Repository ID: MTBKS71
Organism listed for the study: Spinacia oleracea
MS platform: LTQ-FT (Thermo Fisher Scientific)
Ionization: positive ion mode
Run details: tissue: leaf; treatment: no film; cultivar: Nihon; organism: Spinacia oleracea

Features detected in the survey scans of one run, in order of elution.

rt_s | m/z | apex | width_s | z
1441 | 408.609 | 7.5e4 | 9 | 2
1450 | 668.367 | 4.9e4 | 8 | -
1452 | 847.229 | 5.6e6 | 8 | 1
1452 | 423.614 | 1.9e5 | 8 | 2
1452 | 235.181 | 1.4e5 | 36 | -
1452 | 282.417 | 1.4e5 | 8 | -
1452 | 423.623 | 7.2e4 | 8 | -
1456 | 509.130 | 6.2e5 | 8 | 1
1456 | 817.221 | 5.4e5 | 8 | 1
1456 | 375.156 | 5.5e4 | 8 | 1
1460 | 693.278 | 4.5e4 | 12 | 1
1462 | 509.094 | 7.1e4 | 10 | 1
1464 | 677.283 | 6.4e4 | 8 | 1
1466 | 592.204 | 4.4e4 | 8 | 1
1474 | 235.181 | 1.0e5 | 11 | -
1476 | 1353.268 | 6.6e4 | 17 | 1
1476 | 1370.294 | 4.7e4 | 15 | 1
1478 | 1015.201 | 1.5e5 | 15 | 1
1478 | 485.109 | 8.9e4 | 13 | 1
1480 | 694.163 | 1.8e5 | 15 | 1
1480 | 1032.229 | 1.1e5 | 15 | 1
1480 | 677.136 | 1.0e5 | 19 | 1
1480 | 823.173 | 9.0e4 | 11 | 1
1480 | 655.152 | 5.4e4 | 9 | 1
1482 | 947.346 | 3.6e4 | 27 | 1
1485 | 847.230 | 1.7e5 | 11 | 1
1487 | 607.203 | 4.4e4 | 8 | 1
1487 | 979.449 | 3.5e4 | 14 | 2
1489 | 597.240 | 7.9e4 | 8 | 1
1492 | 811.419 | 8.1e4 | 18 | -
1494 | 235.181 | 1.3e5 | 17 | -
1494 | 509.130 | 1.3e5 | 7 | 1
1494 | 540.613 | 3.4e4 | 16 | -
1499 | 261.554 | 1.5e5 | 5 | -
1499 | 380.033 | 5.8e4 | 191 | -
1501 | 174.372 | 2.0e5 | 7 | 3
1501 | 235.181 | 1.5e5 | 16 | -
1501 | 614.276 | 3.7e4 | 16 | -
1502 | 523.082 | 7.6e4 | 5 | 1
1504 | 523.108 | 1.0e7 | 10 | 1
1504 | 261.554 | 3.0e5 | 8 | -
1504 | 261.557 | 1.3e5 | 10 | 2
1504 | 1045.162 | 6.9e4 | 13 | 1
1504 | 522.603 | 4.4e4 | 11 | 1
1504 | 691.076 | 4.1e4 | 8 | -
1504 | 614.289 | 3.9e4 | 8 | -
1505 | 1045.213 | 1.2e6 | 13 | 1
1505 | 174.372 | 2.9e5 | 6 | -
1505 | 691.066 | 3.3e4 | 13 | -
1507 | 691.052 | 3.9e4 | 13 | -
1507 | 614.267 | 3.8e4 | 20 | -
1510 | 1131.387 | 3.3e4 | 20 | -
1512 | 679.299 | 2.2e5 | 8 | 1
1512 | 692.367 | 4.7e4 | 5 | 1
1512 | 677.283 | 4.2e4 | 17 | 1
1520 | 540.613 | 3.7e4 | 45 | -
1532 | 679.298 | 2.4e6 | 7 | 1
1532 | 339.648 | 9.6e4 | 7 | 2
1532 | 226.437 | 5.0e4 | 6 | -
1533 | 235.181 | 1.3e5 | 13 | -
1535 | 1118.727 | 4.7e4 | 107 | 1
1541 | 523.146 | 7.5e4 | 10 | 1
1544 | 507.114 | 6.6e5 | 8 | 1
1544 | 1013.223 | 5.5e4 | 6 | 1
1544 | 1147.485 | 4.2e4 | 11 | 1
1549 | 572.265 | 5.3e4 | 6 | -
1552 | 235.181 | 1.4e5 | 12 | 1
1554 | 268.562 | 1.9e5 | 9 | -
1554 | 537.112 | 1.7e5 | 12 | 1
1554 | 1073.190 | 8.1e4 | 9 | 1
1554 | 537.138 | 4.4e4 | 12 | 1
1554 | 691.048 | 4.2e4 | 14 | -
1554 | 614.271 | 3.6e4 | 33 | -
1554 | 789.769 | 3.5e4 | 23 | -
1554 | 552.840 | 3.3e4 | 12 | -
1556 | 537.124 | 4.8e6 | 12 | 1
1556 | 1073.242 | 1.5e6 | 9 | 1
1556 | 179.044 | 1.0e5 | 11 | 3
1556 | 536.619 | 6.3e4 | 9 | 1
1556 | 268.565 | 5.3e4 | 11 | 2
1556 | 552.831 | 3.6e4 | 10 | -
1558 | 1145.403 | 6.1e4 | 14 | 1
1558 | 614.261 | 4.1e4 | 19 | -
1563 | 572.265 | 1.1e5 | 7 | 1
1565 | 677.283 | 3.9e5 | 9 | 1
1565 | 659.273 | 4.0e4 | 9 | 1
1565 | 693.278 | 3.8e4 | 14 | 1
1568 | 595.131 | 6.0e4 | 9 | 1
1570 | 235.181 | 1.3e5 | 7 | 1
1573 | 762.349 | 6.0e4 | 7 | 1
1575 | 407.219 | 8.3e4 | 7 | 2
1588 | 1397.626 | 9.8e4 | 8 | 1
1591 | 765.299 | 1.3e5 | 7 | 1
1591 | 377.217 | 4.5e4 | 7 | 1
1595 | 1265.584 | 5.0e4 | 9 | 1
1601 | 609.146 | 5.1e4 | 9 | 1
1608 | 1263.568 | 3.3e4 | 11 | 1
1616 | 1265.582 | 7.6e5 | 11 | 1
1616 | 1266.086 | 1.5e5 | 9 | 1
1616 | 1119.526 | 5.2e4 | 11 | 1
1616 | 1103.530 | 5.0e4 | 11 | 1
1616 | 1283.590 | 4.0e4 | 11 | 1
1616 | 812.416 | 3.7e4 | 11 | 1
1616 | 503.338 | 3.7e4 | 18 | 1
1619 | 1282.612 | 8.0e4 | 13 | 1
1621 | 653.136 | 3.9e4 | 9 | -
1623 | 235.181 | 1.6e5 | 51 | 1
1625 | 1133.541 | 3.4e5 | 11 | 1
1625 | 679.370 | 8.6e4 | 20 | -
1625 | 807.347 | 6.0e4 | 11 | 1
1625 | 987.482 | 3.6e4 | 11 | 1
1625 | 971.487 | 3.4e4 | 11 | 1
1627 | 1150.567 | 6.1e4 | 11 | 1
1627 | 825.429 | 5.2e4 | 15 | 1
1637 | 1367.616 | 1.2e5 | 8 | 1
1647 | 1235.573 | 9.4e4 | 8 | 1
1647 | 932.497 | 3.6e4 | 18 | -
1649 | 932.352 | 3.9e4 | 11 | -
1650 | 932.494 | 6.1e4 | 16 | -
1650 | 932.639 | 4.0e4 | 14 | -
1652 | 235.181 | 1.4e5 | 10 | 1
1656 | 1041.182 | 6.8e5 | 12 | 1
1656 | 173.700 | 1.1e5 | 10 | -
1656 | 260.550 | 5.2e4 | 10 | 2
1656 | 691.049 | 3.6e4 | 23 | -
1657 | 521.093 | 4.3e6 | 12 | 1
1657 | 260.546 | 1.5e5 | 10 | -
1657 | 235.181 | 1.4e5 | 17 | 1
1657 | 1041.131 | 3.9e4 | 12 | 1
1672 | 1235.573 | 2.9e5 | 9 | 1
1674 | 1252.600 | 4.5e4 | 9 | 1
1676 | 1439.637 | 4.3e4 | 11 | 1
1676 | 616.291 | 3.6e4 | 11 | 1
1681 | 235.181 | 1.2e5 | 13 | 1
1683 | 600.296 | 3.5e4 | 9 | 1
1687 | 1103.530 | 1.1e5 | 9 | 1
1687 | 679.370 | 5.4e4 | 7 | 1
1687 | 1120.557 | 3.6e4 | 9 | 1
1694 | 235.181 | 1.2e5 | 7 | -
1696 | 1307.594 | 1.0e5 | 7 | 1
1706 | 505.098 | 6.5e5 | 8 | 1
1706 | 1009.191 | 6.9e4 | 6 | 1
1710 | 1039.203 | 8.5e4 | 7 | 1
1713 | 535.108 | 2.2e6 | 10 | 1
1713 | 1069.211 | 4.3e5 | 9 | 1
1713 | 267.554 | 7.8e4 | 7 | -
1713 | 178.372 | 4.6e4 | 9 | 3
1716 | 1143.387 | 3.4e4 | 14 | 1
1718 | 593.115 | 7.1e4 | 9 | 1
1739 | 969.350 | 6.0e4 | 13 | -
1739 | 969.551 | 5.7e4 | 13 | -
1739 | 969.151 | 4.6e4 | 13 | -
1741 | 600.296 | 1.9e5 | 7 | 1
1741 | 807.959 | 1.6e5 | 15 | 1
1741 | 235.181 | 1.4e5 | 57 | 1
1741 | 1409.626 | 1.4e5 | 7 | 1
1741 | 807.792 | 1.2e5 | 21 | 3
1743 | 808.294 | 9.8e4 | 23 | -
1743 | 807.625 | 5.5e4 | 15 | 1
1747 | 1307.594 | 3.2e5 | 10 | 1
1747 | 1308.096 | 5.9e4 | 8 | 1
1747 | 1324.623 | 4.9e4 | 10 | 1
1747 | 1175.552 | 3.5e4 | 8 | 1
1747 | 1145.540 | 3.3e4 | 10 | 1
1753 | 844.310 | 8.4e4 | 19 | 3
1753 | 844.143 | 6.3e4 | 19 | 3
1762 | 1175.551 | 3.3e4 | 9 | 1
1768 | 235.181 | 1.4e5 | 16 | 1
1793 | 669.146 | 1.4e5 | 9 | 1
1810 | 699.157 | 5.8e5 | 9 | 1
1828 | 347.077 | 3.8e4 | 11 | 1
1839 | 235.181 | 1.2e5 | 7 | 1
1859 | 235.181 | 1.5e5 | 12 | -
1871 | 713.173 | 1.7e5 | 9 | 1
1875 | 235.181 | 1.5e5 | 16 | -
1878 | 992.957 | 1.4e5 | 16 | 1
1878 | 993.358 | 1.1e5 | 18 | -
1878 | 993.559 | 7.1e4 | 18 | -
1880 | 992.756 | 1.0e5 | 16 | 1
1880 | 992.557 | 4.5e4 | 16 | -
1882 | 993.157 | 1.2e5 | 21 | -
1884 | 645.293 | 1.9e5 | 9 | 1
1893 | 683.162 | 7.5e4 | 9 | 1
1900 | 811.419 | 1.1e5 | 920 | 1
1902 | 235.181 | 1.5e5 | 33 | -
1904 | 610.285 | 1.2e5 | 1150 | -
1905 | 731.294 | 4.4e4 | 9 | 1
1924 | 810.416 | 3.0e5 | 920 | 2
1931 | 609.282 | 3.4e5 | 1219 | -
1933 | 1004.326 | 1.7e5 | 17 | 1
1933 | 235.181 | 1.5e5 | 36 | -
1933 | 1004.827 | 7.5e4 | 17 | -
1933 | 803.661 | 3.8e4 | 19 | -
1935 | 1004.075 | 1.4e5 | 17 | 2
1935 | 1003.824 | 6.2e4 | 17 | -
1945 | 667.131 | 6.8e4 | 10 | 1
1958 | 235.181 | 1.3e5 | 7 | 1
1966 | 697.141 | 2.8e5 | 11 | 1
1966 | 522.356 | 4.1e4 | 61 | -
1985 | 649.344 | 1.5e5 | 9 | 1
1985 | 666.371 | 5.9e4 | 9 | 1
1985 | 631.334 | 3.4e4 | 9 | 1
1987 | 316.285 | 4.7e4 | 9 | 1
2001 | 235.181 | 1.4e5 | 13 | 1
2003 | 811.920 | 3.9e4 | 564 | -
2010 | 235.181 | 1.4e5 | 24 | -
2021 | 649.344 | 9.7e4 | 9 | 1
2021 | 666.371 | 3.7e4 | 11 | 1
2030 | 711.157 | 6.2e4 | 9 | 1
2039 | 235.181 | 1.4e5 | 24 | 1
2054 | 681.146 | 1.0e5 | 9 | 1
2058 | 913.481 | 6.3e4 | 9 | 1
2062 | 1276.925 | 4.0e4 | 9 | 1
2080 | 825.392 | 7.3e4 | 30 | 1
2124 | 235.181 | 1.3e5 | 13 | 1
2137 | 377.042 | 4.0e4 | 1944 | 1
2154 | 897.487 | 3.6e4 | 11 | 1
2154 | 439.358 | 3.5e4 | 11 | 1
2164 | 1092.321 | 1.1e5 | 12 | 2
2164 | 1092.069 | 1.1e5 | 12 | 2
2164 | 1091.819 | 4.8e4 | 10 | -
2178 | 677.375 | 1.3e6 | 10 | 1
2178 | 694.402 | 2.7e5 | 12 | 1
2178 | 659.366 | 1.9e5 | 10 | 1
2178 | 515.323 | 7.4e4 | 10 | 1
2178 | 1353.748 | 7.3e4 | 8 | 1
2178 | 497.312 | 6.9e4 | 10 | 1
2178 | 338.687 | 4.0e4 | 10 | 2
2178 | 1370.775 | 3.7e4 | 10 | 1
2178 | 353.269 | 3.5e4 | 10 | 1
2182 | 809.397 | 2.0e5 | 26 | -
2184 | 235.181 | 1.5e5 | 48 | 1
2186 | 823.377 | 1.3e5 | 28 | 1
2188 | 1232.362 | 7.6e4 | 13 | 3
2188 | 380.033 | 7.2e4 | 1629 | -
2196 | 387.181 | 4.1e4 | 10 | -
2198 | 762.213 | 5.3e4 | 12 | 1
2206 | 781.439 | 4.2e4 | 9 | 1
2213 | 487.291 | 1.2e5 | 8 | 1
2213 | 469.280 | 1.0e5 | 11 | 1
2213 | 504.318 | 5.6e4 | 9 | 1
2219 | 677.375 | 1.8e6 | 11 | 1
2219 | 694.402 | 3.7e5 | 12 | 1
2219 | 1353.746 | 2.1e5 | 9 | 1
2219 | 515.322 | 2.0e5 | 11 | 1
2219 | 659.365 | 9.4e4 | 12 | 1
2219 | 1370.774 | 6.4e4 | 9 | 1
2219 | 353.269 | 5.2e4 | 11 | 1
2219 | 338.687 | 4.9e4 | 9 | 2
2219 | 614.257 | 3.9e4 | 9 | -
2219 | 691.037 | 3.8e4 | 9 | -
2220 | 235.181 | 1.1e5 | 16 | 1
2220 | 929.455 | 6.9e4 | 9 | 1
2220 | 126.543 | 4.7e4 | 12 | -
2220 | 1285.652 | 4.5e4 | 12 | 1
2222 | 253.086 | 2.0e6 | 12 | 1
2222 | 505.165 | 1.9e5 | 10 | 1
2222 | 691.024 | 6.5e4 | 9 | -
2222 | 614.241 | 6.2e4 | 14 | -
2222 | 552.818 | 5.7e4 | 14 | -
2222 | 789.737 | 4.7e4 | 16 | -
2222 | 921.353 | 4.0e4 | 12 | -
2222 | 425.249 | 3.9e4 | 7 | -
2222 | 502.564 | 3.8e4 | 7 | -
2222 | 394.875 | 3.8e4 | 7 | -
2222 | 460.684 | 3.8e4 | 14 | -
2222 | 1105.616 | 3.8e4 | 14 | -
2222 | 1382.002 | 3.7e4 | 14 | -
2241 | 378.036 | 2.3e5 | 1979 | -
2245 | 476.278 | 1.4e5 | 11 | 1
2247 | 487.291 | 9.5e4 | 11 | 1
2247 | 504.318 | 4.5e4 | 11 | 1
2250 | 540.948 | 5.9e4 | 252 | -
2262 | 376.038 | 2.3e5 | 2062 | -
2267 | 807.382 | 4.9e4 | 20 | 1
2282 | 476.277 | 9.0e5 | 10 | 1
2282 | 951.550 | 4.9e4 | 8 | 1
2306 | 679.391 | 7.6e4 | 9 | 1
2312 | 235.181 | 1.4e5 | 11 | -
2342 | 518.325 | 1.5e5 | 11 | 1
2350 | 696.418 | 3.4e4 | 10 | 1
2352 | 679.391 | 8.4e4 | 10 | 1
2359 | 235.181 | 1.4e5 | 11 | 1
2380 | 540.613 | 7.8e4 | 256 | 1
2385 | 1102.824 | 4.6e4 | 13 | -
2385 | 1469.762 | 4.1e4 | 15 | 1
2386 | 518.325 | 8.1e5 | 11 | 1
2386 | 1102.572 | 4.2e4 | 11 | 2
2388 | 235.181 | 1.4e5 | 11 | -
2388 | 1470.096 | 4.9e4 | 11 | 1
2388 | 1470.431 | 4.2e4 | 11 | 1
2390 | 478.294 | 2.1e5 | 11 | 1
2398 | 599.411 | 9.6e4 | 11 | 1
2400 | 655.391 | 2.6e5 | 10 | 1
2402 | 672.418 | 8.0e4 | 13 | 1
2402 | 637.381 | 4.0e4 | 13 | 1
2423 | 793.403 | 4.9e4 | 24 | 1
2431 | 478.293 | 1.1e6 | 10 | 1
2431 | 955.583 | 5.9e4 | 10 | 1
2431 | 239.146 | 3.4e4 | 8 | -
2431 | 1270.690 | 3.3e4 | 12 | 1
2443 | 235.181 | 1.5e5 | 77 | 1
2443 | 497.312 | 1.2e5 | 11 | 1
2443 | 515.322 | 1.1e5 | 11 | 1
2443 | 532.349 | 8.3e4 | 11 | 1
2457 | 655.391 | 2.0e5 | 12 | 1
2457 | 672.418 | 7.7e4 | 12 | 1
2478 | 379.039 | 3.6e4 | 1734 | -
2480 | 515.322 | 1.3e6 | 12 | 1
2480 | 1029.639 | 4.2e5 | 10 | 1
2480 | 532.349 | 2.9e5 | 14 | 1
2480 | 353.269 | 1.9e5 | 12 | 1
2480 | 1046.667 | 1.5e5 | 12 | 1
2480 | 497.312 | 1.1e5 | 12 | 1
2480 | 1123.600 | 7.1e4 | 14 | 1
2480 | 1011.628 | 5.3e4 | 10 | 1
2480 | 677.376 | 4.9e4 | 10 | 1
2480 | 257.661 | 4.1e4 | 10 | -
2480 | 574.360 | 4.0e4 | 12 | 1
2480 | 864.434 | 3.5e4 | 16 | 1
2505 | 583.415 | 5.8e5 | 10 | 1
2509 | 235.181 | 1.3e5 | 13 | 1
2510 | 454.294 | 9.2e4 | 12 | 1
2516 | 681.407 | 3.6e4 | 21 | 1
2520 | 757.624 | 6.3e4 | 508 | -
2529 | 520.341 | 1.4e5 | 15 | 1
2550 | 743.488 | 9.9e4 | 258 | -
2552 | 235.181 | 1.3e5 | 9 | -
2556 | 235.181 | 1.3e5 | 16 | -
2565 | 1196.777 | 3.4e4 | 16 | 1
2567 | 454.293 | 1.5e6 | 12 | 1
2567 | 907.581 | 1.4e5 | 10 | 1
2567 | 227.146 | 5.2e4 | 10 | -
2590 | 520.340 | 6.0e5 | 14 | 1
2601 | 235.181 | 1.4e5 | 42 | -
2606 | 744.491 | 4.6e4 | 509 | -
2624 | 714.509 | 4.6e4 | 169 | -
2636 | 540.948 | 6.4e4 | 267 | -
2641 | 480.309 | 1.9e5 | 19 | 1
2663 | 235.181 | 1.3e5 | 18 | -
2669 | 714.553 | 3.0e5 | 76 | 1
2712 | 235.181 | 1.2e5 | 10 | -
2744 | 1133.747 | 3.4e4 | 387 | -
2751 | 1118.728 | 8.2e4 | 328 | -
2755 | 954.619 | 1.4e5 | 76 | -
2756 | 613.484 | 6.5e5 | 51 | 1
2756 | 786.602 | 5.0e5 | 70 | -
2756 | 601.427 | 1.7e5 | 35 | 1
2756 | 758.572 | 3.4e4 | 446 | -
2761 | 775.537 | 2.8e5 | 62 | 1
2761 | 787.606 | 2.2e5 | 68 | 1
2761 | 937.591 | 1.8e5 | 61 | 1
2761 | 955.622 | 7.8e4 | 74 | 1
2765 | 1102.703 | 7.8e4 | 1293 | -
2775 | 1132.744 | 4.9e4 | 409 | -
2777 | 1119.731 | 5.7e4 | 314 | -
2779 | 338.342 | 4.7e4 | 42 | -
2799 | 338.342 | 3.7e4 | 21 | -
2833 | 738.509 | 4.4e4 | 66 | 1
2885 | 765.537 | 8.8e4 | 59 | -
2887 | 778.540 | 6.7e4 | 125 | 1
2889 | 235.181 | 1.1e5 | 16 | -
2892 | 601.427 | 7.7e4 | 30 | 1
2892 | 1355.784 | 6.8e4 | 50 | -
2895 | 585.452 | 7.2e5 | 41 | 1
2895 | 1495.013 | 1.0e5 | 35 | 1
2899 | 747.506 | 3.6e5 | 42 | 1
2899 | 1101.700 | 1.3e5 | 1428 | -
2899 | 831.576 | 4.0e4 | 37 | 1
2901 | 1494.010 | 1.0e5 | 35 | -
2902 | 780.556 | 9.3e4 | 99 | -
2902 | 1356.788 | 6.2e4 | 50 | 1
2902 | 626.480 | 4.7e4 | 42 | -
2904 | 764.533 | 2.0e5 | 61 | -
2904 | 587.460 | 4.4e4 | 39 | 1
2909 | 781.560 | 4.5e4 | 91 | -
2931 | 540.614 | 4.9e4 | 123 | 3
2937 | 496.341 | 9.7e4 | 62 | 1
2963 | 324.290 | 3.6e4 | 13 | 1
3030 | 1139.656 | 9.6e4 | 278 | 1
3032 | 235.181 | 1.6e5 | 95 | 1
3067 | 619.437 | 3.9e4 | 11 | 1
3077 | 607.292 | 7.0e5 | 22 | 1
3110 | 308.001 | 3.6e4 | 83 | -
3110 | 309.998 | 3.5e4 | 100 | 1
3156 | 1125.689 | 8.9e4 | 264 | -
3169 | 1123.680 | 4.4e5 | 245 | 1
3200 | 599.411 | 4.4e5 | 16 | 1
3200 | 617.422 | 9.0e4 | 16 | 1
3236 | 235.181 | 1.2e5 | 10 | -
3258 | 793.568 | 4.1e4 | 34 | 1
3264 | 613.484 | 1.3e5 | 24 | 1
3264 | 792.564 | 9.0e4 | 32 | -
3266 | 775.538 | 4.6e4 | 24 | 1
3280 | 235.181 | 1.4e5 | 31 | 1
3284 | 1132.743 | 4.3e4 | 49 | 1
3286 | 926.587 | 5.0e4 | 25 | 1
3286 | 585.453 | 4.5e4 | 21 | 1
3302 | 540.613 | 4.6e5 | 7 | 3
3302 | 235.181 | 1.9e5 | 12 | 1
